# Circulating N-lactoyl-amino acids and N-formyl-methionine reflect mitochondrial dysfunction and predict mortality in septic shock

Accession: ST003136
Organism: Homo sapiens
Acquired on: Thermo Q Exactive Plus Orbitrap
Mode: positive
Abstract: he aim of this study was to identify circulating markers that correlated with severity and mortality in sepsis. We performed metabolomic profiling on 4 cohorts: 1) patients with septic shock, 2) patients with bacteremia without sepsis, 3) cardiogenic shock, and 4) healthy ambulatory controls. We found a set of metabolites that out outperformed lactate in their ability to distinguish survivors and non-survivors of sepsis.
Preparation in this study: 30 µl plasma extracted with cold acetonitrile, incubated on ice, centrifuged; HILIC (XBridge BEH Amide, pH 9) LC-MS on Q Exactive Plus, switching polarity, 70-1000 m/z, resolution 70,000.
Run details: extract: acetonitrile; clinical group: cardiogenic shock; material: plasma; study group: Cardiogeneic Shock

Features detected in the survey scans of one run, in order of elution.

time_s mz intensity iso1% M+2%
345 439.160 2.4e5 - -
346 307.970 1.1e6 - -
346 530.018 1.1e6 - -
346 391.980 8.8e5 - -
346 241.998 8.6e5 - -
346 694.987 8.3e5 - -
346 202.006 8.3e5 - -
346 612.021 7.1e5 - -
346 257.143 6.4e5 - -
346 636.945 6.1e5 - -
346 473.983 6.0e5 - -
346 553.979 5.4e5 - -
346 555.986 5.4e5 - -
346 546.955 5.2e5 - -
346 75.444 5.0e5 - -
346 637.989 4.9e5 - -
346 718.947 4.9e5 - -
346 389.973 4.6e5 - -
346 471.976 4.6e5 - -
346 296.059 3.8e5 - -
346 778.033 3.7e5 - -
346 800.950 3.2e5 - -
346 635.982 3.2e5 - -
346 722.941 3.1e5 - -
346 640.938 3.1e5 - -
346 628.957 2.7e5 - -
346 882.954 2.5e5 - -
346 717.984 2.5e5 - -
346 681.940 2.4e5 - -
346 318.191 1.8e5 - -
348 90.977 1.2e6 - -
348 500.991 9.7e5 - -
348 172.980 9.5e5 - -
348 703.476 8.7e5 - -
348 614.027 8.5e5 - -
348 575.977 6.5e5 - -
348 696.030 5.3e5 - -
348 776.990 5.2e5 - -
348 826.480 4.6e5 - -
348 156.042 4.4e5 - -
348 694.024 4.3e5 - -
348 657.978 4.2e5 - -
348 268.855 3.8e5 - -
348 858.992 3.8e5 - -
348 616.977 3.8e5 - -
348 786.985 3.3e5 - -
348 350.972 3.2e5 - -
348 617.499 3.1e5 - -
348 792.962 2.9e5 - -
348 576.498 2.8e5 - -
348 710.961 2.8e5 - -
348 301.035 2.8e5 - -
348 804.944 2.5e5 - -
348 104.983 2.5e5 - -
348 964.954 2.4e5 - -
348 776.026 2.4e5 - -
348 87.749 2.3e5 - -
348 460.065 1.9e5 - -
349 104.988 1.0e6 - -
349 813.999 1.0e6 - -
349 650.493 9.5e5 - -
349 720.015 8.9e5 - -
349 681.017 8.4e5 - -
349 732.497 8.0e5 - -
349 691.495 7.9e5 46 -
349 907.982 7.1e5 - -
349 854.999 6.1e5 - -
349 638.011 4.9e5 - -
349 84.556 3.4e5 - -
349 978.002 3.0e5 - -
349 732.997 3.0e5 - -
349 432.964 2.4e5 - -
349 575.494 2.2e5 - -
349 518.015 2.0e5 - -
350 802.019 5.0e5 60 -
350 433.029 3.9e5 - -
350 961.465 2.7e5 - -
350 949.484 2.6e5 - -
350 843.520 2.5e5 - -
350 457.467 1.8e5 - -
350 879.965 1.7e5 - -
351 568.991 4.9e5 - -
351 80.948 1.9e5 - -
351 135.003 1.9e5 - -
351 505.954 1.5e5 - -
352 333.139 1.1e6 - -
352 104.986 4.9e5 - -
352 937.002 4.3e5 61 -
352 143.154 3.8e5 - -
352 973.446 2.6e5 - -
353 350.979 8.6e5 - -
353 350.983 7.3e5 - -
353 432.973 6.4e5 - -
353 896.002 6.2e5 - -
353 949.986 6.1e5 - -
353 207.014 5.5e5 - -
353 351.019 5.2e5 - -
353 867.482 5.0e5 - -
353 432.980 4.1e5 - -
353 78.106 3.8e5 - -
353 908.482 3.8e5 - -
353 662.975 3.3e5 - -
353 244.954 3.3e5 - -
353 436.012 3.1e5 - -
353 371.020 3.0e5 - -
353 826.981 3.0e5 - -
353 815.001 2.5e5 - -
353 93.667 2.4e5 - -
353 745.622 2.4e5 - -
353 349.113 2.2e5 - -
353 884.522 2.1e5 - -
353 829.004 2.1e5 - -
354 765.061 1.2e6 - -
354 336.986 1.1e6 - -
354 418.988 1.1e6 - -
354 461.010 1.0e6 - -
354 625.016 1.0e6 - -
354 609.492 9.9e5 - -
354 611.013 8.8e5 - -
354 707.019 8.8e5 - -
354 228.022 8.8e5 - -
354 543.014 7.5e5 - -
354 581.992 7.1e5 - -
354 744.477 6.7e5 - -
354 377.028 5.6e5 - -
354 582.994 5.4e5 - -
354 745.997 4.9e5 - -
354 789.021 4.8e5 - -
354 664.997 4.8e5 - -
354 652.015 4.7e5 - -
354 693.017 4.3e5 - -
354 459.031 4.3e5 - -
354 253.015 4.2e5 - -
354 855.500 3.8e5 - -
354 272.006 3.6e5 - -
354 515.047 3.6e5 - -
354 84.556 3.4e5 - -
354 514.967 3.3e5 - -
354 515.039 3.2e5 - -
354 101.071 3.1e5 - -
354 871.024 3.1e5 - -
354 775.018 3.1e5 - -
354 523.096 2.9e5 - -
354 634.974 2.9e5 - -
354 734.017 2.6e5 - -
354 773.999 2.3e5 - -
354 611.515 1.9e5 - -
354 391.996 1.9e5 - -
354 246.951 1.7e5 - -
356 570.011 9.1e5 57 -
356 87.977 7.6e5 - -
356 540.991 7.5e5 - -
356 847.064 6.6e5 - -
356 622.996 6.5e5 - -
356 593.972 3.9e5 - -
356 687.104 3.8e5 - -
356 360.946 3.8e5 - -
356 552.970 3.8e5 - -
356 499.988 3.4e5 - -
357 785.479 6.3e5 - -
357 110.071 3.9e5 - -
357 446.049 2.7e5 - -
357 474.000 2.2e5 - -
357 186.967 2.2e5 - -
358 282.043 6.2e5 - -
358 212.100 4.7e5 - -
358 481.035 4.6e5 - -
358 364.046 3.7e5 - -
358 104.979 3.3e5 - -
358 78.106 3.0e5 - -
358 190.118 2.7e5 - -
359 235.027 9.9e5 - -
359 314.020 9.7e5 - -
359 105.028 6.4e5 - -
359 241.154 5.8e5 - -
359 399.032 5.6e5 - -
359 232.016 4.9e5 - -
359 257.009 4.9e5 - -
359 106.050 4.3e5 - -
359 234.082 4.2e5 - -
359 105.008 3.9e5 - -
359 563.038 3.8e5 - -
359 396.023 3.2e5 - -
359 187.079 3.2e5 - -
359 587.000 3.1e5 - -
359 528.052 2.7e5 - -
359 478.025 2.5e5 - -
359 269.063 2.5e5 - -
359 337.981 2.5e5 - -
359 129.001 2.1e5 - -
359 304.026 2.0e5 - -
359 187.033 1.9e5 - -
360 109.060 1.1e6 - -
360 340.991 6.6e5 - -
360 422.994 4.1e5 - -
360 423.033 4.1e5 - -
360 255.986 3.2e5 - -
360 560.028 2.7e5 - -
360 645.041 2.5e5 - -
360 263.137 2.5e5 - -
